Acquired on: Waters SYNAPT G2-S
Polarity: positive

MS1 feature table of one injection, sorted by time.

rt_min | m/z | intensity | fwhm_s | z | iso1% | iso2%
3.13 | 608.057 | 1.5e3 | 18 | - | - | -
3.13 | 712.067 | 1.3e3 | 22 | - | - | -
3.13 | 472.554 | 1.2e3 | 20 | - | - | -
3.13 | 473.553 | 1.1e3 | 18 | - | - | -
3.13 | 179.040 | 1.1e3 | 18 | - | - | -
3.13 | 660.063 | 7.6e2 | 9 | - | - | -
3.13 | 283.048 | 7.0e2 | 13 | - | - | -
3.13 | 556.053 | 5.9e2 | 24 | - | - | -
3.13 | 502.051 | 5.5e2 | 12 | - | - | -
3.15 | 442.059 | 1.6e3 | 19 | - | - | -
3.15 | 554.056 | 1.5e3 | 13 | - | - | -
3.15 | 395.047 | 1.2e3 | 18 | - | - | -
3.15 | 419.550 | 5.7e2 | 21 | - | - | -
3.15 | 337.050 | 5.6e2 | 14 | - | - | -
3.16 | 391.053 | 2.1e3 | 19 | - | - | -
3.16 | 471.556 | 1.3e3 | 17 | - | - | -
3.16 | 551.060 | 1.1e3 | 14 | - | - | -
3.16 | 495.062 | 1.1e3 | 17 | - | - | -
3.16 | 716.061 | 9.4e2 | 12 | 1 | 59 | 26
3.16 | 285.047 | 9.3e2 | 19 | - | - | -
3.16 | 821.066 | 8.9e2 | 15 | - | - | -
3.16 | 311.548 | 7.6e2 | 15 | - | - | -
3.16 | 287.044 | 6.6e2 | 8 | - | - | -
3.18 | 393.050 | 2.3e3 | 19 | - | - | -
3.18 | 336.053 | 2.2e3 | 20 | - | - | -
3.18 | 713.065 | 1.9e3 | 23 | - | - | -
3.18 | 450.047 | 1.2e3 | 20 | - | - | -
3.18 | 603.064 | 9.8e2 | 17 | - | - | -
3.18 | 389.055 | 9.3e2 | 22 | - | - | -
3.18 | 474.551 | 7.0e2 | 18 | - | - | -
3.20 | 606.061 | 1.9e3 | 23 | - | - | -
3.20 | 760.220 | 1.9e3 | 48 | - | - | -
3.20 | 342.044 | 1.4e3 | 22 | - | - | -
3.20 | 550.060 | 7.8e2 | 11 | - | - | -
3.20 | 312.546 | 6.8e2 | 19 | - | - | -
3.26 | 832.239 | 2.3e3 | 48 | - | - | -
3.26 | 448.096 | 9.1e2 | 11 | - | - | -
3.26 | 217.097 | 7.9e2 | 10 | - | - | -
3.26 | 218.102 | 5.9e2 | 8 | - | - | -
3.28 | 137.060 | 1.8e3 | 6 | - | - | -
3.28 | 179.070 | 1.6e3 | 6 | - | - | -
3.28 | 176.164 | 1.5e3 | 10 | - | - | -
3.28 | 178.053 | 1.4e3 | 6 | - | - | -
3.28 | 149.096 | 1.1e3 | 21 | - | - | -
3.28 | 182.048 | 1.1e3 | 7 | - | - | -
3.28 | 160.042 | 1.0e3 | 6 | - | - | -
3.28 | 205.097 | 9.2e2 | 16 | - | - | -
3.28 | 226.143 | 8.6e2 | 7 | - | - | -
3.28 | 296.160 | 8.3e2 | 22 | - | - | -
3.28 | 254.103 | 8.1e2 | 8 | - | - | -
3.28 | 194.082 | 8.0e2 | 7 | - | - | -
3.28 | 114.055 | 7.6e2 | 11 | - | - | -
3.28 | 164.038 | 7.6e2 | 9 | - | - | -
3.28 | 254.141 | 6.8e2 | 6 | - | - | -
3.28 | 221.129 | 6.5e2 | 12 | - | - | -
3.28 | 197.094 | 6.4e2 | 8 | - | - | -
3.28 | 434.116 | 6.1e2 | 17 | - | - | -
3.28 | 223.107 | 5.5e2 | 8 | - | - | -
3.28 | 122.027 | 5.0e2 | 5 | - | - | -
3.29 | 239.139 | 2.4e3 | 6 | - | - | -
3.29 | 172.097 | 1.9e3 | 11 | - | - | -
3.29 | 174.091 | 1.8e3 | 9 | - | - | -
3.29 | 126.091 | 1.7e3 | 14 | - | - | -
3.29 | 310.165 | 1.6e3 | 18 | - | - | -
3.29 | 177.055 | 1.6e3 | 9 | - | - | -
3.29 | 170.081 | 1.5e3 | 21 | - | - | -
3.29 | 350.123 | 1.5e3 | 7 | - | - | -
3.29 | 150.091 | 1.4e3 | 11 | - | - | -
3.29 | 224.128 | 9.8e2 | 20 | - | - | -
3.29 | 182.081 | 9.0e2 | 16 | - | - | -
3.29 | 267.136 | 8.6e2 | 13 | - | - | -
3.29 | 211.108 | 8.3e2 | 18 | - | - | -
3.29 | 266.152 | 8.1e2 | 8 | - | - | -
3.29 | 164.071 | 7.7e2 | 24 | - | - | -
3.29 | 168.066 | 7.6e2 | 11 | - | - | -
3.29 | 128.071 | 7.2e2 | 21 | - | - | -
3.29 | 294.181 | 6.6e2 | 15 | - | - | -
3.29 | 199.110 | 6.3e2 | 13 | - | - | -
3.29 | 184.097 | 6.2e2 | 22 | - | - | -
3.29 | 197.129 | 6.2e2 | 22 | - | - | -
3.29 | 145.101 | 6.0e2 | 21 | - | - | -
3.29 | 164.107 | 5.7e2 | 26 | - | - | -
3.29 | 153.060 | 5.6e2 | 13 | - | - | -
3.29 | 188.127 | 5.6e2 | 6 | - | - | -
3.29 | 396.238 | 5.5e2 | 5 | - | - | -
3.31 | 266.139 | 2.6e3 | 18 | - | - | -
3.31 | 283.111 | 1.6e3 | 16 | - | - | -
3.31 | 135.081 | 1.3e3 | 20 | - | - | -
3.31 | 187.108 | 9.6e2 | 12 | - | - | -
3.31 | 191.082 | 9.3e2 | 12 | - | - | -
3.31 | 256.155 | 9.1e2 | 18 | - | - | -
3.31 | 145.029 | 7.8e2 | 9 | - | - | -
3.31 | 253.154 | 7.1e2 | 20 | - | - | -
3.31 | 304.165 | 6.2e2 | 22 | - | - | -
3.31 | 226.108 | 6.2e2 | 12 | - | - | -
3.31 | 191.106 | 5.9e2 | 18 | - | - | -
3.31 | 162.022 | 5.9e2 | 15 | - | - | -
3.31 | 235.133 | 5.9e2 | 21 | - | - | -
3.31 | 221.154 | 5.7e2 | 17 | - | - | -
3.31 | 292.166 | 5.7e2 | 17 | - | - | -
3.31 | 144.138 | 5.2e2 | 6 | - | - | -
3.33 | 208.098 | 1.2e3 | 10 | - | - | -
3.33 | 154.072 | 1.1e3 | 20 | - | - | -
3.33 | 265.154 | 1.0e3 | 15 | - | - | -
3.33 | 194.118 | 1.0e3 | 8 | - | - | -
3.33 | 261.093 | 8.9e2 | 7 | - | - | -
3.33 | 250.144 | 8.9e2 | 17 | - | - | -
3.33 | 138.051 | 8.7e2 | 9 | - | - | -
3.33 | 272.094 | 8.3e2 | 6 | - | - | -
3.33 | 281.149 | 8.3e2 | 20 | - | - | -
3.33 | 246.134 | 7.3e2 | 17 | - | - | -
3.33 | 227.139 | 6.9e2 | 16 | - | - | -
3.33 | 147.117 | 6.7e2 | 24 | - | - | -
3.33 | 282.130 | 6.2e2 | 7 | - | - | -
3.33 | 173.132 | 5.7e2 | 23 | - | - | -
3.33 | 612.184 | 5.6e2 | 33 | - | - | -
3.33 | 189.125 | 5.6e2 | 19 | - | - | -
3.33 | 414.248 | 5.5e2 | 8 | - | - | -
3.33 | 221.093 | 5.3e2 | 9 | - | - | -
3.33 | 165.091 | 5.2e2 | 19 | - | - | -
3.33 | 268.156 | 5.1e2 | 14 | - | - | -
3.35 | 458.471 | 2.4e3 | 37 | 1 | 40 | -
3.35 | 146.118 | 2.2e3 | 14 | - | - | -
3.35 | 290.150 | 1.8e3 | 17 | - | - | -
3.35 | 486.502 | 1.7e3 | 35 | - | - | -
3.35 | 162.092 | 1.3e3 | 12 | - | - | -
3.35 | 550.628 | 9.5e2 | 13 | - | - | -
3.35 | 160.076 | 8.5e2 | 8 | - | - | -
3.35 | 311.167 | 7.8e2 | 11 | - | - | -
3.35 | 173.081 | 6.9e2 | 19 | - | - | -
3.35 | 283.166 | 6.8e2 | 19 | - | - | -
3.35 | 121.101 | 6.7e2 | 20 | - | - | -
3.35 | 302.150 | 6.7e2 | 12 | - | - | -
3.35 | 238.144 | 6.7e2 | 23 | - | - | -
3.35 | 427.170 | 6.2e2 | 4 | - | - | -
3.35 | 307.044 | 6.2e2 | 8 | - | - | -
3.35 | 249.123 | 5.9e2 | 20 | - | - | -
3.35 | 188.035 | 5.6e2 | 5 | - | - | -
3.36 | 514.534 | 2.8e3 | 36 | 1 | 36 | -
3.36 | 133.101 | 1.2e3 | 17 | - | - | -
3.36 | 148.076 | 9.6e2 | 14 | - | - | -
3.36 | 416.263 | 9.4e2 | 20 | - | - | -
3.36 | 310.176 | 8.9e2 | 10 | - | - | -
3.36 | 199.108 | 7.3e2 | 15 | - | - | -
3.36 | 119.086 | 7.1e2 | 11 | - | - | -
3.36 | 201.126 | 7.0e2 | 12 | - | - | -
3.36 | 409.183 | 7.0e2 | 7 | - | - | -
3.36 | 211.144 | 6.9e2 | 17 | - | - | -
3.36 | 173.108 | 6.5e2 | 10 | - | - | -
3.36 | 302.197 | 6.5e2 | 11 | - | - | -
3.36 | 425.158 | 6.3e2 | 7 | - | - | -
3.36 | 174.103 | 6.1e2 | 8 | - | - | -
3.36 | 297.088 | 6.0e2 | 20 | - | - | -
3.36 | 311.173 | 5.8e2 | 7 | - | - | -
3.36 | 231.113 | 5.5e2 | 9 | - | - | -
3.36 | 266.162 | 5.1e2 | 7 | - | - | -
3.38 | 134.097 | 2.7e3 | 11 | - | - | -
3.38 | 274.108 | 2.7e3 | 6 | 1 | 28 | -
3.38 | 433.112 | 2.1e3 | 24 | - | - | -
3.38 | 834.238 | 1.8e3 | 39 | - | - | -
3.38 | 233.129 | 1.7e3 | 10 | - | - | -
3.38 | 206.045 | 1.7e3 | 10 | - | - | -
3.38 | 246.170 | 1.5e3 | 13 | - | - | -
3.38 | 285.121 | 1.4e3 | 11 | - | - | -
3.38 | 261.124 | 1.3e3 | 11 | - | - | -
3.38 | 158.097 | 1.3e3 | 10 | - | - | -
3.38 | 154.086 | 1.1e3 | 26 | - | - | -
3.38 | 130.050 | 1.0e3 | 19 | - | - | -
3.38 | 259.097 | 9.8e2 | 9 | - | - | -
3.38 | 176.107 | 9.5e2 | 10 | - | - | -
3.38 | 218.092 | 9.3e2 | 8 | - | - | -
3.38 | 161.108 | 9.1e2 | 10 | - | - | -
3.38 | 122.060 | 7.2e2 | 13 | - | - | -
3.38 | 329.153 | 7.1e2 | 16 | - | - | -
3.38 | 183.114 | 6.6e2 | 22 | - | - | -
3.38 | 205.134 | 6.4e2 | 10 | - | - | -
3.38 | 242.139 | 6.3e2 | 25 | - | - | -
3.38 | 306.131 | 6.3e2 | 11 | - | - | -
3.38 | 152.071 | 5.9e2 | 18 | - | - | -
3.38 | 342.191 | 5.1e2 | 8 | - | - | -
3.40 | 181.097 | 1.7e3 | 11 | - | - | -
3.40 | 324.155 | 1.6e3 | 6 | - | - | -
3.40 | 175.148 | 1.5e3 | 15 | - | - | -
3.40 | 146.097 | 1.4e3 | 10 | - | - | -
3.40 | 269.149 | 1.1e3 | 25 | - | - | -
3.40 | 258.083 | 1.1e3 | 20 | - | - | -
3.40 | 163.123 | 9.3e2 | 9 | - | - | -
3.40 | 411.198 | 8.2e2 | 15 | - | - | -
3.40 | 341.180 | 7.2e2 | 14 | - | - | -
3.40 | 220.097 | 6.0e2 | 14 | - | - | -
3.40 | 330.229 | 5.1e2 | 10 | - | - | -
3.41 | 229.155 | 1.9e3 | 29 | 1 | 18 | -
3.41 | 177.164 | 1.6e3 | 17 | - | - | -
3.41 | 177.102 | 1.3e3 | 17 | - | - | -
3.41 | 209.128 | 1.2e3 | 16 | - | - | -
3.41 | 423.162 | 9.7e2 | 13 | - | - | -
3.41 | 292.129 | 8.9e2 | 5 | - | - | -
3.41 | 225.160 | 8.6e2 | 10 | - | - | -
3.41 | 233.156 | 8.5e2 | 13 | - | - | -
3.41 | 275.090 | 7.7e2 | 13 | - | - | -
